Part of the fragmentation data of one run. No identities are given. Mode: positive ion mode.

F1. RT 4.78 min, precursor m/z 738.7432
[129.1030,11];[136.0751,18];[185.1640,15];[213.1591,14]
[217.1341,9];[226.1185,12];[229.1540,61];[326.2077,100]
[327.2115,19];[340.1626,19]

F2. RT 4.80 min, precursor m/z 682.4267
[86.0969,53];[183.1488,47];[185.1643,100];[211.1432,43]
[213.1593,49];[231.1700,81];[404.7252,35];[510.8041,71]
[511.3046,43];[567.3455,44]

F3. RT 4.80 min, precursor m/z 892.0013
[136.0752,48];[169.1326,22];[181.0964,35];[197.1287,21]
[258.1076,21];[292.1283,100];[342.2378,41];[421.1714,65]
[681.4188,27];[892.0032,65]

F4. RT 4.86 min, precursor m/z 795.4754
[183.1488,41];[199.1078,43];[209.0913,37];[211.1435,44]
[231.1692,63];[280.1655,55];[326.1720,42];[393.2498,43]
[441.3054,43];[795.4732,100]

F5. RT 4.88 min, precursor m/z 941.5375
[136.0753,39];[181.0966,25];[292.1289,68];[421.1718,56]
[441.3071,23];[730.3774,18];[730.9525,19];[825.9544,18]
[826.4550,17];[941.5370,100]

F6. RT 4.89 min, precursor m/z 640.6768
[136.0752,100];[137.0782,9];[147.0437,6];[169.1322,8]
[181.0970,34];[197.1281,5];[275.1037,8];[292.1289,19]
[293.1308,5];[421.1712,5]

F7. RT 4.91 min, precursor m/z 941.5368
[136.0751,56];[181.0967,36];[231.1696,20];[292.1287,100]
[421.1721,78];[422.1742,19];[441.3074,32];[730.3779,21]
[730.9531,23];[941.5372,100]

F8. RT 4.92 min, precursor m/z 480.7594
[70.0657,12];[91.0555,12];[119.0482,13];[136.0743,100]
[137.0752,11];[169.1321,11];[181.0973,19];[292.1277,28]
[457.7312,19];[458.2359,11]

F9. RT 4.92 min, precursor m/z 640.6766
[119.0474,6];[136.0754,100];[137.0781,9];[147.0438,10]
[169.1337,8];[181.0967,30];[197.1275,9];[230.1158,7]
[275.1025,6];[292.1304,13]

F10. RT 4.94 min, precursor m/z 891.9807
[227.1021,77];[230.1129,53];[296.1961,55];[326.1701,56]
[475.2219,95];[583.3240,95];[626.3514,44];[707.4078,45]
[725.4192,100];[726.4238,45]

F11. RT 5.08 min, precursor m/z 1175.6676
[231.1693,76];[428.2896,65];[441.3078,91];[730.9517,100]
[731.4549,88];[815.7888,60];[865.1450,66];[1080.2543,87]
[1080.5869,94];[1151.6931,99]

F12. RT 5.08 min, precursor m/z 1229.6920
[136.0755,75];[441.3062,67];[643.3780,83];[681.9093,73]
[730.9520,96];[731.4557,100];[1151.6968,87];[1151.9502,76]
[1152.2858,86];[1152.6930,67]

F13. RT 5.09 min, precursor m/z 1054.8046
[136.0749,58];[199.1803,36];[227.1748,65];[292.1295,69]
[390.2371,29];[421.1725,57];[441.3077,50];[518.2968,39]
[534.2548,30];[647.3408,100]

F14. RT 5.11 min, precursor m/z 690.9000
[86.0963,11];[136.0751,100];[137.0775,11];[249.1590,70]
[250.1613,11];[277.1531,23];[334.1741,36];[469.2461,8]
[514.3743,8];[642.4247,15]

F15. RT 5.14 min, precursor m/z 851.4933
[169.1328,69];[183.1488,26];[211.1437,30];[231.1695,64]
[338.1346,65];[409.2082,62];[437.2026,100];[438.2056,25]
[441.3074,35];[550.2876,40]

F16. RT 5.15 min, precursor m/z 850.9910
[169.1329,72];[183.1490,26];[211.1436,35];[231.1695,62]
[338.1340,62];[409.2087,63];[437.2024,100];[438.2046,27]
[441.3068,36];[550.2873,37]

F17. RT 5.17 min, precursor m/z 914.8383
[227.1026,77];[326.1718,43];[340.1618,36];[453.2450,52]
[455.2633,42];[475.2224,100];[583.3224,97];[584.3276,31]
[638.3521,40];[653.3627,77]

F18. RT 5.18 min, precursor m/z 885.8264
[199.1071,34];[227.1020,68];[296.1964,30];[326.1708,47]
[453.2454,36];[455.2629,39];[475.2228,80];[566.3291,81]
[583.3238,100];[584.3256,43]

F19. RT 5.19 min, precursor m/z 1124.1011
[227.1023,54];[326.1708,44];[455.2644,29];[475.2214,99]
[476.2242,26];[583.3232,100];[584.3257,29];[638.3502,38]
[1057.5405,41];[1058.5426,25]

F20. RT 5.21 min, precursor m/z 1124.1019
[197.1279,25];[227.1021,57];[326.1714,41];[455.2645,29]
[475.2217,97];[476.2241,24];[583.3239,100];[584.3263,35]
[638.3495,40];[1057.5391,41]

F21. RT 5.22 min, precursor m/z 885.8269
[197.1280,34];[227.1027,100];[249.1271,31];[326.1724,38]
[453.2423,33];[455.2686,44];[475.2225,79];[566.3294,77]
[583.3233,98];[638.3506,31]

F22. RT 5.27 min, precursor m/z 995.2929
[213.1593,36];[227.1020,69];[296.1965,27];[326.1705,36]
[455.2642,34];[475.2221,86];[476.2249,24];[583.3240,100]
[584.3257,35];[638.3492,38]

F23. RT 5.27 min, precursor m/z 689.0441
[136.0752,23];[187.1069,100];[215.1016,11];[401.2876,14]
[469.7386,12];[514.3709,15];[617.3434,13];[617.6789,19]
[618.0126,12];[642.4296,23]

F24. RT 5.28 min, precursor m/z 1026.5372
[136.0748,24];[173.1274,44];[201.1232,100];[227.1014,19]
[245.1291,16];[300.1919,97];[301.1932,18];[340.1590,18]
[463.2556,22];[475.2228,29]

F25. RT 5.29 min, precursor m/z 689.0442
[136.0751,29];[142.0860,13];[187.1076,100];[401.2860,14]
[469.7394,14];[470.2395,12];[514.3721,12];[617.3444,12]
[617.6794,16];[642.4283,22]

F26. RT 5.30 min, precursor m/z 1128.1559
[233.1639,28];[261.1593,84];[292.1285,20];[374.2431,65]
[421.1703,23];[441.3073,37];[665.3640,22];[794.4088,61]
[795.4105,26];[1128.1538,100]

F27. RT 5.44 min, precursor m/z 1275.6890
[226.1180,27];[227.1014,36];[326.1711,38];[354.1765,31]
[475.2214,100];[583.3222,64];[638.3494,32];[1032.6079,31]
[1057.5406,43];[1058.5404,27]

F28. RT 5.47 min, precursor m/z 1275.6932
[226.1174,65];[227.1027,41];[326.1715,29];[354.1756,55]
[475.2225,100];[583.3234,63];[638.3500,37];[1032.6027,29]
[1057.5383,39];[1058.5447,29]

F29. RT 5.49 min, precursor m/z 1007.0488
[201.1237,38];[227.1026,69];[300.1912,62];[326.1706,57]
[340.1609,56];[453.2441,42];[475.2211,100];[583.3229,89]
[584.3271,37];[638.3484,41]

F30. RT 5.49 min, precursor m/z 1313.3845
[227.1019,29];[326.1705,31];[475.2222,100];[476.2251,25]
[583.3232,59];[584.3261,23];[638.3504,29];[1032.6080,27]
[1057.5399,47];[1058.5394,23]

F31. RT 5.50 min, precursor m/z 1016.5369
[173.1276,30];[201.1230,81];[227.1020,61];[300.1909,100]
[326.1709,29];[340.1609,45];[453.2458,33];[463.2542,33]
[475.2226,59];[583.3235,39]

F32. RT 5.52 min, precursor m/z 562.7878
[120.0804,100];[166.0856,45];[192.0997,49];[199.1060,43]
[217.1340,51];[220.0945,35];[227.1023,90];[245.1279,40]
[319.1628,56];[326.1687,33]

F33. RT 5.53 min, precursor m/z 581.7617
[120.0798,14];[385.1657,15];[394.1718,12];[435.6890,100]
[436.1906,47];[436.6935,16];[449.6888,18];[458.6920,11]
[508.2255,12];[581.7607,24]

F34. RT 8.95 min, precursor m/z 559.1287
[223.0620,3];[300.0595,4];[301.0587,3];[357.0654,4]
[559.1319,100]

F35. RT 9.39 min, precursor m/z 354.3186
[86.0975,9];[98.9838,4];[99.0642,6];[124.9997,19]
[184.0729,100];[185.0744,4];[264.2681,54];[265.2711,7]

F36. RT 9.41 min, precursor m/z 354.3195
[86.0977,9];[97.0474,4];[98.9849,4];[99.0645,4]
[124.9994,21];[184.0732,100];[185.0745,6];[264.2692,74]
[265.2750,16];[266.2779,5]

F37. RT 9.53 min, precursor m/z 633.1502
[223.0640,4];[224.0631,3];[225.0608,2];[266.9973,2]
[287.0035,3];[299.0630,4];[355.0700,5];[356.0743,7]
[357.0671,7];[633.1500,100]

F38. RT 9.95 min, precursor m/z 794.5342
[122.0617,5];[184.0740,11];[220.0364,100];[221.0415,8]
[239.2410,3];[575.5047,3];[595.4760,2];[651.5284,2]
[794.5330,12]

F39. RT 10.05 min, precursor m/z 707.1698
[124.9995,3];[184.0727,100];[185.0753,9];[299.0631,2]
[707.1690,30]

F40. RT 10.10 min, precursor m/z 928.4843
[104.1087,7];[184.0734,23];[257.9527,6];[289.9939,8]
[303.9865,11];[305.9819,100];[306.9861,16];[602.2550,10]
[757.5807,6];[928.4797,66]

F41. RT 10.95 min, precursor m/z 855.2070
[223.0634,7];[299.0628,6];[355.0688,22];[356.0688,13]
[357.0680,15];[359.0269,7];[361.0314,8];[372.1020,8]
[373.1001,6];[855.2063,100]

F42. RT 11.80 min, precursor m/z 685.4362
[670.7869,1];[685.4364,100]

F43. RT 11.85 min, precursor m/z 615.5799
[158.9638,2];[615.5797,100]

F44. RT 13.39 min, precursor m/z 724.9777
[582.0152,5];[602.0233,6];[681.9529,8];[683.9471,5]
[701.9625,100];[702.9683,13];[703.9603,42];[704.9656,5]
[711.9573,23];[713.9500,12]

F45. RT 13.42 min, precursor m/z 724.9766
[582.0170,10];[681.9545,6];[683.9580,6];[701.9615,100]
[702.9647,16];[703.9583,37];[704.9570,7];[711.9559,23]
[713.9550,8];[724.9787,7]

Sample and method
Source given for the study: food metagenome
MS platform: maXis
Material: food and beverage
Extract: ethanol
Method: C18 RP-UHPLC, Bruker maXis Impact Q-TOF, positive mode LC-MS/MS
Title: Global Foodomics dataset 3500
Keywords: food
